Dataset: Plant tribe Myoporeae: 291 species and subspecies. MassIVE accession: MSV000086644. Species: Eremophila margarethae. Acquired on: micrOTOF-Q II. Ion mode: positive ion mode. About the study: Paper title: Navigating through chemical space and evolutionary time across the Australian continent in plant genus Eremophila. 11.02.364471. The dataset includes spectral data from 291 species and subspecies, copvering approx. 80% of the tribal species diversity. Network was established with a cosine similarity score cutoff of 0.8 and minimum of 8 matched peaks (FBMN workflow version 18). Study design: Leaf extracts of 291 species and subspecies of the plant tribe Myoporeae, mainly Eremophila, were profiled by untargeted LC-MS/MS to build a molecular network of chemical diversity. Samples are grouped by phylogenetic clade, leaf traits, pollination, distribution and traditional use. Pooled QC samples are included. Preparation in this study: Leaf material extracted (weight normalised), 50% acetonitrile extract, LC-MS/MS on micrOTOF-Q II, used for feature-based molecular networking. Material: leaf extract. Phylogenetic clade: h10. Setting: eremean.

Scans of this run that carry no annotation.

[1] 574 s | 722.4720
m/e,RA
149.117,4
297.174,4
323.134,5
335.221,100
336.226,13
337.229,6
337.292,4
339.134,4
353.231,71
354.235,14
370.268,10
372.264,6
372.358,4
499.303,4

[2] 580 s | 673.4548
m/e,RA
81.068,5
109.107,5
201.163,8
213.164,5
255.208,21
257.234,6
273.222,8
283.203,9
284.203,5
301.217,100
302.222,24
319.223,15
320.224,10
337.234,18

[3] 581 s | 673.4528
m/e,RA
191.106,9
201.159,7
245.153,6
255.210,10
256.225,6
257.231,7
273.222,13
283.207,5
284.211,5
301.216,100
302.221,18
319.226,24
320.226,5
337.236,11

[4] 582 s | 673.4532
m/e,RA
109.103,6
133.102,9
149.133,6
201.165,9
205.130,8
213.204,5
255.217,8
273.220,15
283.205,6
301.216,100
302.223,21
319.228,30
320.234,13
337.239,18

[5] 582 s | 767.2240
m/e,RA
163.040,16
175.045,4
176.065,4
181.046,3
207.066,100
208.074,13
210.095,4
233.074,3
277.068,7
337.075,3
347.156,4
431.131,3
613.156,5

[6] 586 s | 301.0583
m/e,RA
67.055,4
81.073,7
109.099,6
119.084,4
145.103,7
171.118,4
183.148,5
193.132,5
213.164,4
255.216,6
258.055,8
285.040,7
286.047,100
287.060,21

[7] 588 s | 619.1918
m/e,RA
207.064,100
208.068,10
209.071,5
219.147,4
225.085,4
368.092,5
369.124,14
369.182,5
370.116,4

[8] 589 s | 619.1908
m/e,RA
149.100,4
150.132,4
159.125,4
207.068,100
208.067,20
264.155,4
298.190,3
301.068,4
311.153,5
329.164,5
351.110,12
369.116,18
370.117,3
373.239,4

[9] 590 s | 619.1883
m/e,RA
207.066,100
208.069,14
351.122,5
352.130,3
369.119,13
370.113,4
370.171,4

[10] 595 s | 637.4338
m/e,RA
81.070,17
95.088,18
109.100,33
135.117,10
137.131,10
179.106,13
193.120,12
207.070,11
213.168,16
245.151,18
255.211,40
256.211,14
283.207,36
301.216,100

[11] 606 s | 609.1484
m/e,RA
103.055,5
131.049,100
132.086,5
149.059,21
275.095,11
293.137,4
317.069,37
318.067,10
494.373,4
559.655,6

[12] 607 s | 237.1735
m/e,RA
93.071,9
97.067,14
105.072,13
109.105,15
111.080,61
135.083,12
147.119,22
163.111,18
189.128,33
190.138,13
204.151,65
205.154,10
219.174,100
220.179,24

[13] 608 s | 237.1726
m/e,RA
97.065,17
105.068,8
109.102,11
111.081,62
135.081,13
135.116,8
147.116,16
159.116,7
163.111,16
189.129,33
204.152,84
205.158,8
219.176,100
220.177,16

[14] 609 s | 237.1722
m/e,RA
97.066,20
105.071,7
107.085,7
109.102,15
111.081,54
121.102,8
135.082,11
147.118,13
163.112,12
189.128,33
204.152,78
205.158,10
219.174,100
220.179,15

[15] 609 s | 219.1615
m/e,RA
95.085,10
97.067,29
105.070,15
109.102,17
111.081,65
121.102,10
135.081,12
147.115,30
161.097,10
163.114,14
189.128,100
190.126,10
204.151,90
205.154,16

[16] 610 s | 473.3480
m/e,RA
219.175,100
220.181,16
237.185,73
238.186,14

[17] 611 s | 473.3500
m/e,RA
219.175,100
220.177,14
221.188,4
237.186,71
238.189,13

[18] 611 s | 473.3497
m/e,RA
219.175,100
220.182,12
237.186,72
238.188,15

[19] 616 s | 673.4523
m/e,RA
95.088,9
109.102,7
123.118,5
191.106,7
205.123,6
245.152,8
255.211,59
256.211,10
257.221,8
273.222,14
283.204,15
301.216,100
302.221,20
319.228,23

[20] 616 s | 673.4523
m/e,RA
95.087,7
109.102,6
149.132,6
219.139,6
245.155,7
255.211,60
256.213,14
265.193,5
273.222,12
283.207,23
301.217,100
302.221,23
319.227,23
320.228,5

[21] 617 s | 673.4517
m/e,RA
81.070,5
95.088,7
109.104,6
219.139,8
245.153,9
255.212,63
256.216,13
257.224,6
273.221,14
274.223,5
283.206,19
301.218,100
302.220,20
319.226,25

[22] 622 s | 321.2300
m/e,RA
81.070,53
93.071,42
95.086,100
105.072,49
107.087,52
109.101,39
121.102,39
133.102,96
135.117,50
145.101,38
147.118,40
159.118,67
161.132,52
303.231,41

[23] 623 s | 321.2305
m/e,RA
81.071,40
91.055,46
93.070,35
95.086,83
105.072,43
107.087,39
119.086,33
133.101,100
135.118,56
147.118,44
159.118,41
161.132,44
257.226,36
303.230,32

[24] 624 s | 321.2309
m/e,RA
81.069,51
91.057,63
93.070,49
95.087,72
105.072,63
107.086,68
119.087,44
121.100,56
133.103,100
135.117,52
147.119,57
159.116,56
161.132,51
303.232,51

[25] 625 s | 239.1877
m/e,RA
67.054,27
71.049,17
81.071,64
93.069,41
95.087,100
105.069,62
107.086,71
109.102,57
119.086,40
121.103,32
123.116,22
133.101,35
147.119,56
161.132,20

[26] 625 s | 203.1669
m/e,RA
67.056,28
79.055,14
81.071,38
91.057,19
93.071,42
95.086,100
105.070,78
107.085,38
109.103,44
119.088,76
121.100,35
133.101,59
147.119,53
161.130,24

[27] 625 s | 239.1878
m/e,RA
67.054,25
81.071,64
91.055,20
93.071,35
95.086,100
105.071,44
107.085,63
109.103,66
119.087,49
121.101,38
123.116,20
133.103,43
147.116,64
203.179,26

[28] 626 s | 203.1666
m/e,RA
67.055,30
79.053,23
81.071,48
91.053,44
93.071,35
95.086,100
105.070,62
107.086,54
109.101,52
119.085,77
121.100,23
133.103,31
145.101,28
147.117,70

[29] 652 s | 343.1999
m/e,RA
95.083,13
107.084,10
145.102,18
159.115,14
201.163,82
202.166,18
215.186,11
217.160,16
219.177,27
233.192,12
243.175,20
261.186,100
262.186,30
279.195,24

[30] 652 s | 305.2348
m/e,RA
81.073,31
83.050,47
93.069,14
95.085,26
105.072,22
107.088,28
109.101,19
119.087,28
133.097,23
135.116,13
145.102,16
149.097,100
159.120,20
247.132,16

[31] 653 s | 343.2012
m/e,RA
139.079,11
145.100,16
147.117,16
159.116,20
167.107,10
201.165,86
202.167,16
217.158,14
219.175,28
233.191,11
243.175,18
261.187,100
262.190,22
279.195,25

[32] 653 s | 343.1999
m/e,RA
95.087,10
109.102,10
139.077,11
145.103,15
153.093,11
159.118,15
201.165,84
202.169,13
215.180,10
219.177,47
243.175,18
261.185,100
262.191,20
279.200,17

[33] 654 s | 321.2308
m/e,RA
81.070,79
93.071,44
95.086,85
105.070,100
107.088,42
109.102,77
119.086,87
121.102,47
123.118,41
133.102,39
145.101,42
147.115,58
149.099,44
159.118,50

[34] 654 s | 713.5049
m/e,RA
303.234,26
304.236,7
321.244,100
322.245,21
339.254,30
340.262,8

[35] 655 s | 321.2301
m/e,RA
81.070,64
93.073,49
95.087,64
105.070,100
107.087,67
109.101,90
119.087,97
121.102,49
133.100,73
147.117,90
159.120,53
161.133,62
177.126,48
303.232,49

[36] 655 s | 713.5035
m/e,RA
285.222,4
303.232,31
304.237,6
321.243,100
322.247,21
339.254,31
340.255,8

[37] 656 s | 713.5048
m/e,RA
285.222,4
303.233,32
304.235,6
321.243,100
322.247,20
339.254,31
340.260,6

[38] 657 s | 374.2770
m/e,RA
109.103,19
119.087,29
147.119,17
149.134,15
159.118,18
161.132,22
177.130,23
187.146,18
205.159,20
257.234,23
275.242,26
285.225,30
303.233,100
304.235,27

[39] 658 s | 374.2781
m/e,RA
109.101,14
119.087,32
125.098,11
147.118,11
159.115,12
205.160,15
257.227,16
258.229,12
275.238,34
285.222,31
286.250,11
303.231,100
304.233,28
321.247,20

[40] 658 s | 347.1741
m/e,RA
95.079,7
97.061,10
191.073,9
213.088,6
231.103,29
232.108,9
233.122,8
243.105,20
245.066,7
245.116,100
246.124,17
247.121,6
263.132,8
329.173,14

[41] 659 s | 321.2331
m/e,RA
81.069,38
93.070,38
95.085,57
105.072,48
107.087,45
109.102,41
119.085,100
133.102,43
135.117,32
145.102,36
147.118,54
159.117,37
161.132,55
187.150,26

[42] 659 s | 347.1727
m/e,RA
97.065,12
107.081,8
123.084,12
137.092,6
231.103,20
232.106,15
243.095,21
245.118,100
246.122,30
247.123,8
247.173,8
259.131,8
329.175,8
331.193,7

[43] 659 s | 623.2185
m/e,RA
147.038,5
149.100,6
207.067,100
208.068,16
303.235,4
325.122,15
383.109,10
384.095,6
399.156,12

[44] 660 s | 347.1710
m/e,RA
97.063,7
145.096,4
159.116,6
187.075,5
213.098,5
229.127,6
231.104,14
232.104,6
233.113,7
243.101,16
245.119,100
246.121,15
329.177,5
331.196,6

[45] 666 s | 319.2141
m/e,RA
81.070,35
95.086,45
105.071,40
109.100,40
119.087,75
133.103,37
135.083,31
145.102,27
147.118,29
159.117,100
161.134,31
177.128,29
187.148,30
201.166,29

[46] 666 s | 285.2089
m/e,RA
67.055,11
105.069,21
109.101,27
119.087,16
131.085,21
145.102,100
146.104,15
157.106,19
159.118,91
160.124,12
169.100,10
173.130,17
185.136,10
199.139,8

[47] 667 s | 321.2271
m/e,RA
81.070,33
93.069,20
95.087,38
105.070,52
109.102,26
119.086,100
133.101,26
135.082,34
135.117,20
145.103,28
147.118,22
159.118,49
161.134,30
257.228,25

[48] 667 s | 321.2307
m/e,RA
81.070,31
95.085,45
105.071,69
109.101,40
119.086,100
133.102,37
135.082,37
135.117,29
145.102,35
149.133,28
159.118,48
161.131,39
177.129,29
257.226,26

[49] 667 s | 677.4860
m/e,RA
119.086,15
159.116,3
257.223,4
267.216,4
275.236,4
285.223,26
286.224,7
303.232,100
304.236,20
321.243,9
322.251,3

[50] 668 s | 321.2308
m/e,RA
81.070,30
95.087,29
105.071,51
107.086,26
109.102,23
119.086,100
133.100,27
135.082,32
135.118,19
145.101,33
147.118,38
159.118,45
161.135,22
257.227,21

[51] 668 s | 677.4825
m/e,RA
119.086,10
159.116,3
267.213,4
285.221,26
286.227,6
303.234,100
304.237,19
321.241,11

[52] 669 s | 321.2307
m/e,RA
81.070,41
95.088,38
105.070,50
107.086,40
109.102,34
119.087,100
133.102,41
135.082,40
135.117,27
147.117,33
159.117,52
161.132,39
177.128,30
257.225,33

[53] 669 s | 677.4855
m/e,RA
119.087,13
159.117,4
257.226,3
267.214,4
275.239,6
285.224,26
286.224,6
303.233,100
304.237,22
321.242,12

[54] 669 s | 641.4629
m/e,RA
119.088,14
159.118,18
207.064,9
285.223,29
301.217,10
303.234,100
304.234,30
317.248,14
587.442,9
605.455,30
606.460,19
607.498,9
623.470,15
624.476,9

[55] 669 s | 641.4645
m/e,RA
119.086,29
161.131,11
257.229,10
285.225,19
303.232,100
304.236,16
317.251,19
321.258,11
329.250,17
587.447,11
588.442,14
605.463,32
606.466,26
623.462,14

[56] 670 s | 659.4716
m/e,RA
119.087,14
159.113,6
187.146,5
257.220,5
267.206,7
275.238,5
285.226,28
287.224,4
301.217,6
303.231,100
304.241,23
321.241,20
322.244,8
605.473,5

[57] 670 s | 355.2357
m/e,RA
81.071,21
95.087,20
105.069,40
109.101,23
119.087,100
133.100,25
145.103,30
147.118,38
159.118,32
161.133,34
189.128,24
275.203,20
301.219,20
303.235,38

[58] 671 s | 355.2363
m/e,RA
81.071,27
105.070,42
109.104,26
119.087,100
145.103,41
147.116,51
159.119,37
161.133,24
163.114,30
189.131,23
247.169,27
283.207,36
301.215,57
303.236,33

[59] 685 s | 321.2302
m/e,RA
81.070,66
93.071,62
95.087,73
105.070,58
107.084,40
109.102,62
119.087,100
121.103,59
133.102,56
135.081,44
147.119,57
159.118,83
161.136,46
257.228,39

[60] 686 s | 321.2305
m/e,RA
81.069,70
93.071,32
95.087,68
105.070,62
107.088,29
109.101,44
119.086,100
121.102,54
133.101,37
135.115,39
145.100,41
147.116,46
159.117,59
161.131,42

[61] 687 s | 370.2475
m/e,RA
81.070,21
109.101,16
133.102,20
135.119,17
137.094,26
213.168,18
223.168,18
231.174,37
249.188,59
259.168,57
267.192,35
277.180,70
295.193,100
296.196,20

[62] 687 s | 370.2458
m/e,RA
95.086,17
133.102,19
137.098,35
151.110,16
213.160,16
231.174,35
249.184,100
250.189,18
259.169,64
267.199,19
277.181,83
278.186,16
295.190,97
296.192,27

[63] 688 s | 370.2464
m/e,RA
81.069,12
95.086,16
137.097,27
213.164,12
223.169,16
229.159,14
231.176,33
249.185,59
259.171,44
267.196,22
277.181,75
278.187,16
295.191,100
296.196,19

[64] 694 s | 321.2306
m/e,RA
81.070,34
95.086,41
97.101,25
105.070,40
109.103,33
119.086,100
121.103,23
133.102,43
135.081,55
135.119,22
147.117,37
159.116,56
161.134,27
177.128,25

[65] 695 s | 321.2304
m/e,RA
81.070,43
95.087,38
97.101,29
105.071,39
119.086,100
121.065,29
133.101,54
135.082,58
145.101,35
147.118,33
149.133,38
159.117,75
161.132,39
177.129,48

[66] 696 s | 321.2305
m/e,RA
81.071,36
95.086,26
105.071,49
109.102,27
119.086,100
133.101,40
135.082,49
145.102,26
147.119,29
149.132,28
159.118,53
161.133,30
177.128,33
303.229,21

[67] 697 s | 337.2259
m/e,RA
93.070,23
95.085,35
107.086,22
131.087,26
135.081,22
145.102,40
149.099,22
159.114,26
163.113,22
203.144,24
229.159,100
230.161,21
283.207,31
301.222,29

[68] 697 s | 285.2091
m/e,RA
81.071,19
105.072,14
107.085,12
109.105,23
119.086,17
121.102,13
131.086,26
145.102,69
146.104,12
157.100,27
159.118,100
160.120,17
173.132,27
183.117,12

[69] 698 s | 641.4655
m/e,RA
119.087,3
187.143,4
257.227,4
267.220,4
275.238,4
285.221,28
286.220,9
303.234,100
304.232,22
305.240,3
306.218,4
317.247,8
321.244,47
322.244,7

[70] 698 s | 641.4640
m/e,RA
119.088,5
133.103,4
135.082,4
265.209,4
267.213,5
275.232,6
285.223,32
286.238,8
303.232,100
304.234,26
305.243,5
306.208,4
321.243,54
322.246,8

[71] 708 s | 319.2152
m/e,RA
81.071,39
95.086,23
105.071,29
107.085,27
119.087,56
121.100,36
133.102,25
145.103,31
159.118,100
161.136,39
187.149,36
201.164,34
255.209,25
273.220,38

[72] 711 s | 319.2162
m/e,RA
81.070,25
93.070,24
95.086,22
105.071,30
107.086,20
119.086,43
145.102,26
147.117,21
159.117,100
161.132,24
187.149,26
201.163,23
255.210,28
273.222,30

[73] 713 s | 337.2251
m/e,RA
81.069,38
95.086,92
97.101,100
105.070,36
107.085,67
109.102,90
119.087,77
121.101,46
135.081,78
135.116,51
145.102,53
159.117,77
173.132,38
175.113,49

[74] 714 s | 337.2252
m/e,RA
95.086,80
97.102,100
105.070,46
107.085,62
109.104,59
119.088,65
121.101,42
135.080,66
135.118,49
145.100,49
147.115,47
149.133,47
159.116,90
175.112,57

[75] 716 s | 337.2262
m/e,RA
81.070,43
93.072,47
95.086,52
97.102,100
107.085,52
109.101,75
119.090,39
121.101,45
133.104,34
135.080,52
135.115,40
145.101,47
159.117,33
199.145,33

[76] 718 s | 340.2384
m/e,RA
95.087,31
109.101,27
113.098,100
119.085,31
121.103,14
133.101,16
147.113,23
159.113,22
187.147,27
213.161,15
231.176,14
247.170,20
259.207,30
287.197,15

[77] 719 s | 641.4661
m/e,RA
119.087,6
161.136,4
173.135,4
207.134,3
273.215,3
285.220,11
285.288,4
286.224,3
301.216,5
303.231,100
304.235,20
305.244,3
319.228,4
605.460,5

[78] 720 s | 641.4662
m/e,RA
109.103,5
119.086,7
147.118,4
161.137,4
229.201,4
257.241,5
267.210,6
285.218,12
301.218,5
303.233,100
304.238,20
305.237,5
321.235,5
605.462,4

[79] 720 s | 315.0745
m/e,RA
168.007,4
300.063,100
301.069,15

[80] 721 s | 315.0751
m/e,RA
168.007,5
300.064,100
301.066,20
302.071,3

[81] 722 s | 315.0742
m/e,RA
168.007,4
300.063,100
301.067,15

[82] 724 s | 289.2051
m/e,RA
69.069,15
81.070,20
95.086,32
105.071,27
107.087,16
109.102,15
119.086,22
121.101,20
145.099,17
147.114,19
159.119,100
161.134,16
173.133,20
215.184,14

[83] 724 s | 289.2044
m/e,RA
81.071,30
93.070,19
105.070,29
107.086,27
109.101,18
115.078,16
119.084,31
121.100,31
145.106,16
147.116,25
159.117,100
160.122,26
161.129,24
173.134,34

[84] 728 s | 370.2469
m/e,RA
119.085,24
133.104,37
153.090,24
159.117,26
189.164,53
203.180,35
231.176,23
243.214,28
247.206,43
249.187,42
271.209,41
289.218,100
290.220,24
307.229,26

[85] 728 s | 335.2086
m/e,RA
81.070,24
95.086,30
105.070,30
107.088,17
119.087,30
121.101,21
133.102,25
135.117,14
147.118,16
159.117,34
161.134,100
173.135,16
189.162,22
289.219,18

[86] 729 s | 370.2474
m/e,RA
97.102,26
133.102,35
151.076,27
161.131,22
189.164,50
203.179,26
229.197,31
231.176,28
243.211,30
247.208,35
249.186,37
271.207,25
289.217,100
307.229,28

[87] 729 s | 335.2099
m/e,RA
81.071,27
95.087,39
105.070,69
109.102,28
119.086,50
133.103,56
145.102,25
147.116,37
157.103,27
159.118,83
161.134,100
173.133,34
189.165,36
271.206,39

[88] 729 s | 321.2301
m/e,RA
81.071,100
93.071,44
95.086,82
105.072,84
107.087,62
119.086,72
121.101,75
133.102,64
147.115,47
149.134,40
161.133,70
163.149,98
275.239,73
303.234,53

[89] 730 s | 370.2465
m/e,RA
105.070,34
119.086,40
133.102,48
139.076,26
147.118,30
151.078,37
189.164,48
203.180,28
243.210,47
247.206,46
249.186,54
289.217,100
290.221,26
307.231,33

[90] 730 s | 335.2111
m/e,RA
81.070,18
93.072,29
95.086,25
105.071,34
107.085,35
119.086,38
123.117,21
133.102,55
147.118,34
159.118,49
161.132,100
173.138,20
189.169,27
271.204,21

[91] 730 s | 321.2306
m/e,RA
81.070,100
93.070,42
95.086,69
105.071,60
107.085,48
109.101,41
119.086,55
121.102,56
133.104,37
147.119,41
161.133,71
163.148,96
275.237,55
303.231,49
